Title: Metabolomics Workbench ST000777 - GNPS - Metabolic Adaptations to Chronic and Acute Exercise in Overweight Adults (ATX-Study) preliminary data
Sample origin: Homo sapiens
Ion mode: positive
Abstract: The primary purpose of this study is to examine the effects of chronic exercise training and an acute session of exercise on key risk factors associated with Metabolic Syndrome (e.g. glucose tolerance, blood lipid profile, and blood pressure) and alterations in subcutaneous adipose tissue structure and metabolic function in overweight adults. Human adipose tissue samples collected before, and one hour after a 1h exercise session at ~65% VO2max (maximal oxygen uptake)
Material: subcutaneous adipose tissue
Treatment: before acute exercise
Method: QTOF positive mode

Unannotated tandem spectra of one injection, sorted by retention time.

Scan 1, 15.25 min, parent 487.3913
# Abundant
487.3933, 88.1137
# Less abundant
383.2206, 329.2430

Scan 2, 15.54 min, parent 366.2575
# Abundant
279.0933, 88.1130
# Less abundant
366.2549
# Low abundance
201.0478, 100.1132

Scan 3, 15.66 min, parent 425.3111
# Abundant
425.3152, 365.0973, 365.1129, 244.9107, 88.1128, 239.1440, 264.9494, 282.9539, 338.2103, 320.9352, 102.1294, 262.9207, 365.1961, 59.0640, 84.0782
# Less abundant
367.2029, 367.1732, 362.9985, 324.1813, 324.1534, 304.9705, 264.9608, 260.9733, 261.0189, 255.1328, 218.9937, 156.9840, 211.0825, 107.9758, 380.9167, 364.9453, 365.0101, 343.1313, 340.1546, 260.9956
# Low abundance
408.2668

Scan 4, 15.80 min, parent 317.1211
# Abundant
317.1191, 256.9640
# Low abundance
98.9752, 197.0938, 196.9543, 196.9721, 102.1274, 298.8857, 264.2392, 128.9503, 257.9621

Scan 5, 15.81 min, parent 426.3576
# Abundant
426.3594, 88.1138
# Less abundant
409.2924
# Low abundance
288.9338, 305.9818, 348.1995, 103.1327, 100.1138, 100.1099, 385.1746, 367.2527, 365.9393, 102.1265

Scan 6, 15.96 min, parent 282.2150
# Abundant
162.0068, 282.2134, 101.9510, 222.0641, 219.1214
# Less abundant
88.1138, 180.9783, 87.0449, 73.0308, 223.1141
# Low abundance
199.1427, 98.9748, 102.9684, 162.0300, 159.0343, 265.0925, 240.1346, 223.1426, 222.0308, 265.1349, 265.1765, 139.0149, 198.1220, 181.0948, 160.9880, 100.9784, 143.1548, 240.1708, 133.0877, 222.0886, 124.0769, 198.0833, 131.0681, 161.9043, 132.1366

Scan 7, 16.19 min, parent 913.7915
# Abundant
913.7928
# Less abundant
828.7096, 853.7214
# Low abundance
855.7434, 828.7599, 59.0625, 599.5001, 657.4990, 896.7549, 878.7437, 853.8646, 850.5478, 792.9855, 591.5148, 855.7043, 627.5293, 88.1082, 614.5469, 596.2804, 895.7408, 59.0708, 828.6694, 671.5137

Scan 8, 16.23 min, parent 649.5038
# Abundant
562.4022
# Less abundant
88.1136

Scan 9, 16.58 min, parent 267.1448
# Abundant
207.0454, 98.9844, 239.1482, 249.1045, 225.1204, 183.1104, 250.1024, 225.0897, 225.1024, 206.9952, 156.0748
# Less abundant
73.0311, 249.9718, 104.9919, 184.1490, 141.0617, 133.0877, 84.0808, 184.1394
# Low abundance
105.9403

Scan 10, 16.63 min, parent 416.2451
# Abundant
88.1137
# Low abundance
399.2199, 399.2420, 355.9569, 371.2264, 133.0860, 89.0609, 102.1242

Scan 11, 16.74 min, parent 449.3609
# Abundant
59.0634
# Less abundant
328.9631, 344.9640
# Low abundance
388.9070, 389.0030, 362.2202, 268.9499, 371.9787, 88.1139, 347.0275, 431.1749, 389.0276, 389.0434, 367.1044, 232.9367

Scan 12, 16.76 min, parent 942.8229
# Abundant
942.8348
# Less abundant
857.7432
# Low abundance
882.7570, 882.5915, 88.1134, 884.7692, 59.0645, 925.6484, 882.6993, 855.7396, 779.5744, 877.7644, 786.5989

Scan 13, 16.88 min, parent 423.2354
# Abundant
365.1077, 362.9825, 326.8814, 300.8989, 258.9833
# Less abundant
263.0106, 362.9976, 280.9805, 342.9290, 363.0623, 203.0499, 128.9553, 322.1759, 404.9132, 362.9494, 344.9196, 302.9997, 300.8825, 88.1120, 319.0047, 378.9254, 363.0371, 345.0140, 214.9937, 302.8621, 362.9323, 362.9612, 344.9419, 180.9777
# Low abundance
274.9188, 259.0288, 244.8867, 216.9528

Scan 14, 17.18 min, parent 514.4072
# Abundant
514.4086
# Less abundant
88.1142, 413.2690
# Low abundance
102.1271, 454.1710

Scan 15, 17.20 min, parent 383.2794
# Abundant
322.9926, 339.0059, 222.9082, 322.9515, 304.8869, 271.1536, 256.9658
# Less abundant
323.0627, 279.0831, 323.9796, 323.1544, 323.2201, 301.1598, 301.0691, 301.2128, 88.1108, 88.1167, 157.0994, 165.0893, 180.9753, 137.0599, 89.1181, 264.9605, 218.9500, 323.0183, 98.9762, 301.1353, 300.1686, 236.9353, 278.9929, 264.9881, 262.9810
# Low abundance
102.1281, 144.9301, 366.2153

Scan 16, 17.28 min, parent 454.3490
# Abundant
413.2652, 454.3505
# Less abundant
88.1127
# Low abundance
263.0164, 102.1265, 237.0117, 301.1396, 394.0335

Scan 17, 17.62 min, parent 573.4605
# Abundant
573.4603
# Less abundant
59.0619, 415.2699, 453.2071, 513.2277, 414.2789
# Low abundance
413.2708, 513.2800, 556.1640, 515.3254, 513.1458, 88.1164, 513.1294, 181.0859, 261.1002, 513.2545, 537.3251, 59.0674, 453.1662, 102.1262

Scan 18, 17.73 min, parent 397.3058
# Abundant
397.3021, 336.9698
# Less abundant
276.9453, 59.0636, 216.9469, 338.9661, 256.9668, 258.9355, 88.1137, 339.1527
# Low abundance
310.1769, 292.9969, 336.9929, 233.0505, 285.1654, 128.9529, 102.1294, 293.1033, 232.9534, 276.9110, 337.0156, 173.0401, 315.0049, 318.9456, 267.1211, 378.9019, 80.9501, 379.1341, 256.9541, 142.0856, 310.2118, 294.9536, 278.9599, 271.0001, 244.1551, 232.9656

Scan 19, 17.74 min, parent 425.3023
# Abundant
425.3008, 364.9767, 342.9592, 260.9940, 304.9761, 264.9481, 320.9330, 244.9152, 338.2076, 365.0138
# Less abundant
262.9841, 245.0425, 282.9868, 298.9817, 59.0619, 88.1141, 277.0331, 172.9802, 304.9414, 380.9886, 365.1010, 304.9054, 282.9594, 320.9130, 263.0163, 362.9854, 320.8889, 260.9636, 381.0034, 271.9338, 102.1301, 406.9606, 128.9555
# Low abundance
98.9830, 346.9356, 302.8884

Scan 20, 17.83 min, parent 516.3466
# Abundant
359.2037, 455.8102, 471.3415, 133.0926
# Less abundant
73.0303

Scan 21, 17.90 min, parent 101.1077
# Abundant
101.1097, 59.0634
# Less abundant
56.0596, 84.0920
# Low abundance
55.0580

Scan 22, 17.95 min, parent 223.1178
# Abundant
149.0259, 102.9693, 177.0536, 163.0268
# Less abundant
195.1202, 134.9073, 143.0558, 223.1151, 203.1106, 164.9191
# Low abundance
178.8920, 58.9828, 162.9944, 103.9543

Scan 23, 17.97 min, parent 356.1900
# Abundant
356.1928, 227.1267
# Less abundant
283.1757, 339.2542, 311.1670, 165.0907, 121.0653
# Low abundance
73.0299, 133.0852, 177.1103, 89.0643, 296.0481, 338.1980, 295.9916, 239.1507, 57.0728, 339.1668, 205.1022, 253.1457, 88.1113, 295.9313, 139.0799, 235.8912, 93.0738, 235.9161, 209.1159, 303.2310

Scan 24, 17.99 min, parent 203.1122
# Abundant
143.0536, 82.9995, 101.0106, 203.1108
# Less abundant
143.0184
# Low abundance
161.0640, 102.0831

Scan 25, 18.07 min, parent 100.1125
# Abundant
55.0572, 100.1149, 83.0877
# Low abundance
58.0720, 58.0657

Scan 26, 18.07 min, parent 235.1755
# Abundant
179.1075, 86.0974, 193.1130, 57.0770, 114.9503
# Less abundant
218.1185, 176.8874

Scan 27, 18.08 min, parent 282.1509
# Abundant
282.1520, 219.1237
# Less abundant
73.0285, 180.9777, 162.0171, 100.9706, 88.1103, 101.9533
# Low abundance
87.0462, 219.1387

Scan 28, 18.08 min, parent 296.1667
# Abundant
296.1670
# Less abundant
254.1127, 121.0845, 84.0765, 84.0873
# Low abundance
59.0494, 279.1356, 191.0863

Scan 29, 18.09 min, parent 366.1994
# Abundant
279.0920, 88.1132
# Less abundant
296.9069, 279.1084, 240.1402
# Low abundance
201.0462

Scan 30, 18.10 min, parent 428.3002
# Abundant
428.2968, 271.1527
# Less abundant
299.1468
# Low abundance
383.2802, 102.1305, 209.1217, 88.1140, 233.1900, 165.0922, 277.2076, 121.0631, 147.0807, 73.0304, 57.0716, 89.0614, 307.8936, 277.2182

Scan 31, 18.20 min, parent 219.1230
# Abundant
98.9764, 159.0335
# Less abundant
158.9956
# Low abundance
54.9889, 97.0061, 201.0741, 71.9527

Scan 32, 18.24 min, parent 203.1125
# Abundant
82.9994, 101.0081, 143.0569
# Less abundant
125.0513, 101.0235
# Low abundance
161.0987, 143.0207

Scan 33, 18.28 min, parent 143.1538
# Abundant
143.1554
# Less abundant
101.1102, 59.0623
# Low abundance
84.0841, 83.0030, 102.0903, 101.0083, 125.1042

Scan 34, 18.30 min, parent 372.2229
# Abundant
355.1093, 327.2003, 355.1945
# Less abundant
133.0887, 73.0318
# Low abundance
89.0615, 102.1311, 98.9816, 88.1124, 100.1117, 326.9997

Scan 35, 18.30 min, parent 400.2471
# Abundant
383.2780, 271.1561, 339.9765, 338.9682, 88.1139
# Less abundant
256.9649, 355.1985, 165.0896
# Low abundance
257.9729, 219.9244, 327.1937, 121.0629, 280.0513, 133.0847, 205.1091, 257.9589, 74.0964, 89.0582

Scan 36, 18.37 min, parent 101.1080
# Abundant
101.1094, 59.0632
# Less abundant
84.0916
# Low abundance
56.0612, 55.0575, 82.9967, 72.9371, 56.9876, 55.0649

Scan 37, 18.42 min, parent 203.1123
# Abundant
143.0567, 82.9990, 101.0098, 203.1156
# Low abundance
143.0159, 143.0889, 142.9847, 143.0213, 143.0307

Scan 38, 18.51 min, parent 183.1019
# Abundant
141.1038, 124.1107, 123.0784
# Less abundant
101.1084, 109.0743, 141.0598, 165.0884, 137.0715, 119.0840

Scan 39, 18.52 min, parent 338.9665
# Abundant
338.9684, 256.9640
# Less abundant
158.9952, 219.0910
# Low abundance
174.9380, 98.9769, 219.0489, 294.9777, 238.1452, 102.1301, 219.0158, 159.0371, 294.9147, 279.0706, 180.9796, 154.9283

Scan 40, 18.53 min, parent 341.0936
# Abundant
341.0944
# Low abundance
323.0694, 296.9044, 278.8596, 152.9111, 258.9606, 236.9375, 194.9236, 214.9916, 215.0206, 174.9807, 158.9917, 153.0656
